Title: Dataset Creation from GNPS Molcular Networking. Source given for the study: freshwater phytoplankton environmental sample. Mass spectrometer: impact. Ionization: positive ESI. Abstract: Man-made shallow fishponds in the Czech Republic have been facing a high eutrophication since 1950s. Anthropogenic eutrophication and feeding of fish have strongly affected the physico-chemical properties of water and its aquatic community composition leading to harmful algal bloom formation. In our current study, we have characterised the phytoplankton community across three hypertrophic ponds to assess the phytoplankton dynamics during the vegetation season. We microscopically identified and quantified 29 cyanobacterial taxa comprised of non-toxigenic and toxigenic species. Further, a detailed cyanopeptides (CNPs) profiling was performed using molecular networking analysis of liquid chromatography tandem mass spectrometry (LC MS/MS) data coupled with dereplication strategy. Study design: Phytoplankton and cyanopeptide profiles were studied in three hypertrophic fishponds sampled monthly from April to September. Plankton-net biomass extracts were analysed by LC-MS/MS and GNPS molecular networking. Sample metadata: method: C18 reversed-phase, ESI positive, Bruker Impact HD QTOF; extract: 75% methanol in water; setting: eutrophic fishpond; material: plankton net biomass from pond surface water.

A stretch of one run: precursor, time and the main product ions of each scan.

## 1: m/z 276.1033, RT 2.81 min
Large, over 10%	200.0847 / 141.0115 / 244.0750 / 201.0900
Small, up to 10%	276.1021 / 185.0620 / 202.0981 / 138.0534 / 113.0006 / 184.9997 / 202.0814

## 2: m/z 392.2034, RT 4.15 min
Large, over 10%	204.0874 / 333.1296 / 287.1243 / 205.0888
Small, up to 10%	305.1337 / 138.0546 / 186.0750 / 334.1299

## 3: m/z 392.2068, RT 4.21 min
Large, over 10%	204.0875 / 333.1289 / 287.1246 / 205.0913
Small, up to 10%	138.0549 / 149.0229 / 305.1334

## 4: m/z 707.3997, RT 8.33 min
Large, over 10%	707.3973 / 281.1972
Small, up to 10%	263.1865

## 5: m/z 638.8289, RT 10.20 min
Large, over 10%	136.0750 / 233.1277 / 261.1236 / 486.2565
Small, up to 10%	137.0781 / 486.7585 / 143.0810 / 115.0856

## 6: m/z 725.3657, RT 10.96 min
Large, over 10%	725.3608 / 689.3865 / 690.3874 / 569.3282 / 281.1971
Small, up to 10%	691.3862 / 263.1866 / 570.3314

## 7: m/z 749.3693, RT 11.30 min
Large, over 10%	749.3629 / 713.3851 / 714.3887 / 593.3297
Small, up to 10%	594.3344 / 715.3940

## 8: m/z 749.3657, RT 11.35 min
Large, over 10%	749.3622 / 713.3852 / 714.3879 / 593.3287
Small, up to 10%	594.3319 / 715.3903

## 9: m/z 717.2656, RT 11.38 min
Large, over 10%	637.3068 / 619.2971 / 639.3151 / 638.3077 / 635.2923 / 140.1062 / 636.2952 / 308.2083 / 138.0907 / 306.1897 / 617.2838 / 620.2983 / 618.2823 / 715.4006
Small, up to 10%	621.2930 / 640.3223 / 577.2711 / 141.1111 / 264.1720

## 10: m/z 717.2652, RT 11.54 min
Large, over 10%	637.3061 / 635.2938 / 619.2933 / 638.3105 / 639.3135 / 636.2968 / 140.1066 / 306.1913 / 138.0904 / 617.2878 / 620.3029 / 308.2089 / 618.2896
Small, up to 10%	621.2968 / 577.2703 / 264.1705 / 141.1129 / 159.1232 / 640.3176 / 307.1920 / 266.1848 / 324.2021

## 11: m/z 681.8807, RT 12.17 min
Large, over 10%	110.0711 / 136.0753 / 603.3489 / 601.3373 / 583.3238 / 585.3386 / 543.8045 / 544.3088 / 681.8806 / 263.1173 / 493.2836 / 534.8016 / 306.1932 / 169.1334 / 584.3268 / 602.3372 / 535.3044
Small, up to 10%	436.7379 / 445.7436 / 307.1073 / 396.1547 / 604.3496

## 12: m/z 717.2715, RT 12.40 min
Large, over 10%	637.3087 / 619.2980 / 638.3130 / 639.3112 / 140.1066 / 635.2949 / 620.3004 / 636.2980 / 617.2858 / 621.2991 / 308.2073 / 306.1914 / 618.2868
Small, up to 10%	138.0909 / 577.2743 / 266.1856 / 141.1124 / 264.1700 / 159.1234 / 640.3213 / 307.1937 / 479.1905

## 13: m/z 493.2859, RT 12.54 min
Large, over 10%	154.1587 / 213.0685 / 185.1645 / 253.2267 / 144.0107 / 281.2217 / 312.1374 / 155.1623
Small, up to 10%	213.1584 / 214.0715 / 254.2298 / 186.1676 / 86.0961 / 215.0665 / 282.2263

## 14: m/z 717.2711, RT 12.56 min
Large, over 10%	637.3078 / 619.2976 / 638.3113 / 140.1066 / 639.3100 / 635.2938 / 620.3002 / 617.2858 / 621.2978 / 636.2966 / 618.2884 / 306.1923 / 138.0909 / 308.2066
Small, up to 10%	577.2755 / 266.1850 / 141.1118 / 264.1695 / 307.1947 / 159.1233 / 575.2614 / 640.3137

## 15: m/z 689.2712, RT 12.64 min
Large, over 10%	609.3072 / 607.2992 / 608.3039 / 610.3118 / 611.3147
Small, up to 10%	296.2096 / 279.1788 / 140.1080 / 141.1134 / 138.0911

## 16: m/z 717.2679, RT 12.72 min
Large, over 10%	637.3078 / 619.2959 / 638.3110 / 635.2944 / 639.3090 / 140.1065 / 617.2841 / 636.2974 / 620.2985 / 618.2880 / 306.1913 / 621.2982 / 138.0908 / 308.2070
Small, up to 10%	577.2739 / 715.4020 / 266.1847 / 264.1697 / 307.1954 / 141.1120 / 640.3126 / 575.2610

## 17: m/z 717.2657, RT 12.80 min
Large, over 10%	637.3073 / 619.2954 / 638.3101 / 635.2946 / 639.3091 / 617.2844 / 636.2982 / 140.1064 / 620.2991 / 306.1911 / 618.2862 / 138.0910 / 621.2963
Small, up to 10%	308.2074 / 577.2724 / 715.3998 / 266.1856 / 264.1698 / 307.1942 / 141.1121 / 575.2620 / 640.3107

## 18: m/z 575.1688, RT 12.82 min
Large, over 10%	575.1668
Small, up to 10%	490.0780 / 557.1566 / 247.0658 / 110.0701 / 377.0844 / 445.1482 / 558.1514 / 360.0583 / 221.0486 / 222.0349 / 267.0622 / 530.1526 / 559.1488 / 491.0834 / 332.0640 / 264.0919

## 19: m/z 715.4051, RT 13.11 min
Large, over 10%	637.3082 / 635.2938 / 617.2847 / 619.2979 / 715.4022 / 636.2988 / 306.1917 / 618.2894 / 138.0912 / 638.3099 / 620.3035 / 577.2744 / 575.2621
Small, up to 10%	264.1692 / 266.1841 / 308.2078 / 621.2999 / 639.3162 / 140.1061 / 576.2673 / 307.1952 / 477.1765

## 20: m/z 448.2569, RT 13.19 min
Large, over 10%	201.0980 / 107.0486 / 164.1065 / 175.1183 / 150.0914 / 338.7094
Small, up to 10%	202.1003 / 165.1096 / 339.2112 / 428.2600 / 250.1692 / 108.0511 / 289.1761 / 133.0633 / 377.7160

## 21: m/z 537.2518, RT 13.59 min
Large, over 10%	519.2378 / 520.2406 / 434.1843
Small, up to 10%	491.2425 / 436.2002 / 521.2394 / 351.1116 / 501.2266 / 434.1511 / 323.1166 / 181.1333

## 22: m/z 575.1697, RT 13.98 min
Large, over 10%	575.1670 / 110.0708
Small, up to 10%	557.1554 / 495.1304 / 558.1591

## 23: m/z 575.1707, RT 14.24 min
Large, over 10%	575.1672
Small, up to 10%	110.0708 / 557.1557 / 495.1292 / 558.1551 / 541.1818 / 490.0767 / 530.1506 / 513.1858

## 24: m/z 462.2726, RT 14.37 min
Large, over 10%	201.0979 / 164.1067 / 107.0486 / 175.1186 / 352.7261 / 150.0910
Small, up to 10%	264.1851 / 202.1007 / 353.2264 / 165.1094 / 442.2756 / 108.0518 / 296.1848

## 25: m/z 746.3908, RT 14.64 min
Large, over 10%	150.0909 / 452.2302 / 551.2986 / 373.1747 / 162.1040 / 195.1126 / 277.1539 / 381.1929 / 374.2182 / 552.3016 / 523.3026 / 454.2286 / 553.2971 / 275.1517 / 453.2335 / 374.1779 / 390.2014 / 206.0813
Small, up to 10%	151.0939 / 164.1004 / 178.0851 / 376.2163

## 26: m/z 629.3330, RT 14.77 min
Large, over 10%	100.1116 / 202.0985 / 309.1799 / 404.2292 / 146.1172 / 162.1036 / 430.2451 / 269.1492 / 203.1385 / 285.1362
Small, up to 10%	406.2287 / 204.0958 / 405.2346 / 164.1021 / 101.1148 / 432.2438 / 174.1033 / 431.2522 / 259.1199 / 310.1844 / 241.1525 / 287.1572

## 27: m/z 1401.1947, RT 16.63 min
Large, over 10%	136.0755 / 261.1231 / 233.1286 / 120.0809 / 374.2054 / 237.1228 / 262.1253 / 344.1599 / 362.1702
Small, up to 10%	265.1184 / 234.1323 / 137.0784 / 119.0490 / 372.1922 / 247.1094 / 91.0536 / 249.1589 / 227.1751 / 348.1548 / 375.2118 / 199.1816 / 277.1587

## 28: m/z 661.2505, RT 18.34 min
Large, over 10%	597.2493 / 661.2456 / 598.2499 / 569.2522 / 570.2260
Small, up to 10%	599.2515 / 579.2407 / 580.2273 / 138.0910 / 403.1810 / 512.2348 / 486.2166

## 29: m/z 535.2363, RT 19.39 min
Large, over 10%	518.3470 / 519.3523
Small, up to 10%	389.1630 / 517.2225 / 417.1590 / 197.0738 / 265.1352 / 434.1839

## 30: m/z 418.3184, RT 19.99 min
Large, over 10%	418.3155 / 137.0455

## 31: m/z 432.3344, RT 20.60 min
Large, over 10%	432.3317 / 119.0847 / 135.0800
Small, up to 10%	137.0459 / 415.2664 / 236.1486 / 126.0219 / 105.0694 / 120.0876

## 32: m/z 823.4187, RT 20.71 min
Large, over 10%	823.4160

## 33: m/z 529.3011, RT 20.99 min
Large, over 10%	529.2993 / 131.0487
Small, up to 10%	527.2804 / 231.1002

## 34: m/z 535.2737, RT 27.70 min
Large, over 10%	299.0615 / 281.0511 / 149.0448 / 415.0365 / 147.0656 / 167.0553 / 300.0621 / 282.0515 / 416.0370 / 223.0634 / 344.9760 / 359.0279 / 341.0175 / 239.0947 / 326.9653 / 221.0845
Small, up to 10%	535.2709 / 301.0590 / 283.0466 / 417.0361 / 225.0427 / 150.0455

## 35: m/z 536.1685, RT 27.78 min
Large, over 10%	299.0613 / 281.0510 / 149.0450 / 415.0363 / 147.0656 / 167.0552 / 300.0625 / 282.0515 / 416.0367 / 359.0275 / 344.9750 / 223.0639 / 326.9656 / 301.0599 / 341.0189 / 221.0853
Small, up to 10%	283.0481 / 239.0946 / 102.1272 / 299.3042 / 417.0354 / 225.0436

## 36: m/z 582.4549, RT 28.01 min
Large, over 10%	313.3210 / 537.5364 / 296.2947 / 538.5383 / 314.3236 / 299.3049
Small, up to 10%	327.3377 / 297.2971 / 102.1282 / 539.5429 / 295.3083 / 282.2803

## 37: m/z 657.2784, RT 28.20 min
Large, over 10%	657.2759 / 610.2238 / 583.2374 / 625.2441
Small, up to 10%	481.4218 / 584.2424 / 611.2272 / 626.2484 / 523.1775

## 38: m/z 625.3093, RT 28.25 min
Large, over 10%	625.3020 / 551.2653 / 578.2524
Small, up to 10%	593.2766 / 552.2681 / 579.2553 / 594.2787 / 491.2079 / 492.2110 / 579.5166 / 553.2717 / 550.2589 / 580.2578 / 522.2618 / 518.2307 / 463.2123

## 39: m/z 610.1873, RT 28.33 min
Large, over 10%	355.0695 / 356.0705 / 221.0845 / 239.0948 / 299.0615 / 281.0511 / 357.0679 / 149.0447 / 285.0092 / 266.9990
Small, up to 10%	147.0652 / 400.9841 / 415.0365 / 167.0553 / 222.0849 / 418.9948 / 300.0621 / 240.0953 / 282.0514

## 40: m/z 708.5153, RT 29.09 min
Large, over 10%	607.3912 / 551.3283 / 663.4537 / 608.3945 / 495.2654 / 552.3322 / 664.4572
Small, up to 10%	496.2687 / 609.3983 / 665.4610 / 553.3367
